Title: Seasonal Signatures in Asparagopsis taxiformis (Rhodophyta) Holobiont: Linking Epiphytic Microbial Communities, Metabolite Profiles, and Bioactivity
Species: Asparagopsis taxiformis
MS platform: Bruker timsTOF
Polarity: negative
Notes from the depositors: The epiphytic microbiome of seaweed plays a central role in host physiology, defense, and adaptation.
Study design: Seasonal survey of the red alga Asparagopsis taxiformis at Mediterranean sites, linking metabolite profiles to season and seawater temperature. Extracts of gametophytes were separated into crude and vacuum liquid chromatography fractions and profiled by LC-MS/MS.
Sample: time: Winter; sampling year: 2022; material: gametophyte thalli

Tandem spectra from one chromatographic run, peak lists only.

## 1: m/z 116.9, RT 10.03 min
strong (>30%): 100.9 116.9

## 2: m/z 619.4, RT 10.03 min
strong (>30%): 227.2 363.2 364.2 531.4 532.4 601.5 602.5 603.5 617.5
medium (5-30%): 119.0 309.3 533.4 604.5 619.4 619.4

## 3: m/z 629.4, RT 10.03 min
strong (>30%): 629.4
medium (5-30%): 253.2 254.2 255.2 627.5

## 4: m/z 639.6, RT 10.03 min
strong (>30%): 309.3
medium (5-30%): 310.3

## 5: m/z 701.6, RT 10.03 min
strong (>30%): 641.6 642.6
medium (5-30%): 312.3 516.3 643.6 643.6 701.5
weak (<5%): 476.3 496.3

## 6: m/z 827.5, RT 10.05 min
strong (>30%): 247.2 301.2
medium (5-30%): 248.2 302.2 537.3
weak (<5%): 253.1 483.3

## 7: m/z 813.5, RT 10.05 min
strong (>30%): 247.2 301.2
medium (5-30%): 126.9 235.1 248.2 302.2 483.3 537.3 813.5
weak (<5%): 116.9 253.1 538.3

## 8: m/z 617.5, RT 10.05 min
strong (>30%): 284.3 309.3 363.2 531.4 601.4 602.5 617.5
medium (5-30%): 143.1 161.1 283.3 285.3 364.2 365.2 532.4 533.4 603.4 617.4

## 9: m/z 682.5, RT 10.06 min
strong (>30%): 682.5
medium (5-30%): 126.9 400.3

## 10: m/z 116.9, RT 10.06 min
strong (>30%): 100.9 116.9

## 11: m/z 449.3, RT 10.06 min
strong (>30%): 363.2 433.3 434.3
medium (5-30%): 364.2 365.2 396.2

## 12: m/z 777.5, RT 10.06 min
strong (>30%): 247.2 249.2 251.2
medium (5-30%): 248.2 250.2 252.2 253.1 465.3 485.3 486.3 487.3 717.5 718.5
